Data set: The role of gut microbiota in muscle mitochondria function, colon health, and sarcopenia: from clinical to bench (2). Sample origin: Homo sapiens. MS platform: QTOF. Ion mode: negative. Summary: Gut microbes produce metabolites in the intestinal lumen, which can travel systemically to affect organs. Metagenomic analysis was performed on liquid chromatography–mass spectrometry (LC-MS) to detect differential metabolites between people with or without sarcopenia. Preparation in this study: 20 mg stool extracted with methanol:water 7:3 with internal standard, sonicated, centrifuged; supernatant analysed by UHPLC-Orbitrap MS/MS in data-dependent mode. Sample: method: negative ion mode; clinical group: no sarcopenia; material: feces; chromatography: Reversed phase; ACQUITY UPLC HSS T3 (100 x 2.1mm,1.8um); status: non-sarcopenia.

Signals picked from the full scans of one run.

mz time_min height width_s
61.989 5.85 9.4e3 5
411.105 5.85 8.4e3 4
457.953 5.85 6.5e3 3
421.977 5.85 3.1e3 4
595.231 5.85 2.9e3 2
395.080 5.85 2.2e3 3
253.123 5.85 1.6e3 3
342.098 5.87 1.5e3 3
329.232 5.89 2.4e3 5
257.819 5.94 4.6e3 79
221.843 5.95 3.3e3 77
477.212 5.96 5.0e3 4
219.845 5.97 5.1e3 78
301.201 5.98 4.7e3 4
464.301 6.02 1.1e4 3
331.248 6.05 2.8e3 5
229.144 6.06 8.9e3 3
185.118 6.07 2.1e3 50
187.134 6.09 6.8e3 26
129.092 6.09 1.3e3 4
492.280 6.11 2.6e3 4
465.261 6.11 2.0e3 4
489.305 6.11 1.7e3 4
257.082 6.12 3.5e3 3
211.040 6.16 2.9e4 3
161.036 6.17 9.9e3 3
331.248 6.18 1.1e4 8
229.144 6.18 1.6e3 3
394.243 6.19 1.5e3 8
367.224 6.19 1.3e3 8
129.092 6.22 5.2e4 3
300.159 6.25 1.8e3 3
259.816 6.29 1.5e3 80
255.821 6.36 4.4e3 80
493.316 6.38 1.5e3 4
143.108 6.40 1.8e3 38
495.331 6.41 4.1e3 4
375.184 6.46 6.0e3 5
517.316 6.51 2.3e3 3
146.966 6.52 1.5e3 147
446.290 6.56 2.0e3 3
299.165 6.57 1.6e3 3
362.160 6.57 1.3e3 3
490.265 6.59 2.6e3 4
329.233 6.64 2.4e3 9
239.060 6.69 4.8e3 3
223.028 6.69 3.8e3 3
497.347 6.69 1.6e3 3
243.160 6.71 4.8e3 3
201.149 6.72 7.2e3 32
199.134 6.73 2.2e3 53
227.129 6.76 4.6e3 3
259.191 6.83 1.4e3 3
227.129 6.86 2.4e4 3
183.139 6.86 1.8e3 3
407.279 6.89 1.6e3 4
222.952 6.90 1.4e3 166
225.926 6.91 1.9e3 106
217.003 6.92 3.9e3 173
448.306 6.96 8.7e3 3
143.108 7.00 1.3e4 3
389.269 7.00 1.6e3 6
157.123 7.11 2.1e3 37
448.306 7.15 7.8e3 3
293.175 7.18 1.8e3 3
389.269 7.22 1.5e4 3
391.284 7.22 5.6e3 3
197.905 7.27 1.3e3 50
215.165 7.30 7.9e3 20
359.189 7.30 1.3e4 5
219.977 7.33 2.7e3 173
213.149 7.33 1.6e3 58
209.949 7.35 6.4e3 74
243.899 7.35 4.4e3 47
315.253 7.40 8.7e3 4
359.189 7.45 7.2e3 4
454.279 7.45 1.5e3 3
391.285 7.46 4.0e4 3
427.261 7.46 7.5e3 3
783.575 7.46 1.6e3 2
315.253 7.53 5.1e3 3
424.245 7.54 2.3e3 3
982.987 7.54 2.0e3 662
391.285 7.55 5.2e4 3
427.261 7.55 1.3e4 3
783.576 7.55 3.2e3 2
437.240 7.57 5.3e3 3
374.243 7.58 1.8e3 3
410.220 7.58 1.4e3 3
239.129 7.60 1.6e3 3
424.246 7.64 1.4e4 3
430.243 7.64 1.6e3 3
389.269 7.65 6.7e4 3
779.544 7.65 1.1e4 2
449.290 7.65 3.7e3 4
474.246 7.65 1.5e3 3
157.123 7.69 3.7e3 3
343.248 7.72 1.8e4 3
319.204 7.72 8.0e3 3
59.015 7.72 4.8e3 3
473.217 7.74 9.5e3 3
449.172 7.74 3.5e3 3
436.335 7.75 2.4e3 3
457.330 7.79 1.3e3 3
387.253 7.79 3.8e3 3
438.261 7.81 2.2e3 5
311.223 7.81 1.5e3 4
171.139 7.84 2.6e3 30
313.238 7.84 7.8e3 4
408.250 7.84 1.6e3 3
349.214 7.84 1.3e3 4
389.268 7.88 1.7e3 4
209.949 7.89 5.3e3 27
229.181 7.91 4.8e3 37
315.253 7.93 1.0e4 3
408.250 7.95 1.5e3 3
438.262 7.99 3.4e4 6
245.895 7.99 1.9e3 35
538.186 7.99 1.3e3 6
243.196 8.02 5.8e3 4
243.899 8.08 5.1e3 35
389.246 8.13 1.3e3 5
315.253 8.14 2.6e4 3
351.230 8.14 4.0e3 3
378.249 8.14 3.7e3 3
438.262 8.15 6.3e4 3
877.529 8.15 2.3e3 3
538.185 8.15 2.1e3 4
241.216 8.15 1.7e3 3
523.238 8.17 1.4e3 5
185.154 8.22 1.8e3 19
209.949 8.23 4.2e3 5
313.238 8.25 1.4e3 6
449.242 8.28 1.7e3 4
783.577 8.29 1.2e5 2
391.285 8.29 1.1e5 4
427.262 8.29 8.1e4 3
454.280 8.29 1.5e4 3
476.263 8.29 4.4e3 4
805.557 8.29 3.0e3 3
491.209 8.30 1.8e4 2
61.989 8.30 1.2e4 8
422.266 8.31 2.4e3 3
434.266 8.32 1.4e3 3
452.264 8.33 1.5e3 3
389.269 8.34 4.2e3 4
425.246 8.34 2.2e3 3
436.337 8.35 1.6e5 3
499.332 8.35 6.2e4 3
536.261 8.35 2.2e4 3
873.679 8.35 2.1e4 2
874.683 8.35 1.9e4 3
351.230 8.35 3.6e3 3
472.312 8.35 3.6e3 3
550.328 8.35 2.1e3 4
171.139 8.35 1.6e3 4
315.253 8.36 1.2e4 4
378.249 8.36 4.2e3 3
521.313 8.37 2.5e3 4
185.154 8.46 2.1e3 18
422.267 8.48 1.6e4 3
385.259 8.49 1.9e3 3
59.015 8.49 1.4e3 4
295.227 8.49 1.3e3 4
243.899 8.57 4.3e3 17
452.277 8.57 3.9e3 4
245.895 8.61 1.8e3 17
209.949 8.62 3.2e3 15
415.280 8.63 2.0e3 3
472.253 8.67 2.1e3 3
537.254 8.67 1.7e3 5
452.278 8.68 8.9e4 4
905.561 8.68 7.7e3 3
552.202 8.69 5.1e3 4
255.232 8.69 2.2e3 4
118.920 8.72 3.2e3 107
385.259 8.77 1.4e4 3
361.214 8.77 5.7e3 3
59.015 8.77 5.2e3 4
271.227 8.78 8.7e3 3
209.949 8.82 2.3e3 16
239.066 8.83 1.7e3 4
345.264 8.87 2.8e4 3
321.219 8.87 7.4e3 3
59.015 8.87 5.8e3 4
295.227 8.89 1.2e4 3
271.227 8.94 4.0e3 3
478.292 8.97 3.6e3 5
241.181 8.97 1.6e3 4
146.966 8.98 1.5e3 63
199.170 9.00 1.7e3 34
436.282 9.02 3.3e4 3
536.207 9.03 2.1e3 4
257.211 9.03 1.3e3 33
271.227 9.04 5.9e3 3
431.256 9.06 1.3e3 4
466.292 9.07 1.5e3 5
478.292 9.10 1.7e3 4
375.290 9.13 1.7e3 3
293.211 9.15 1.5e3 5
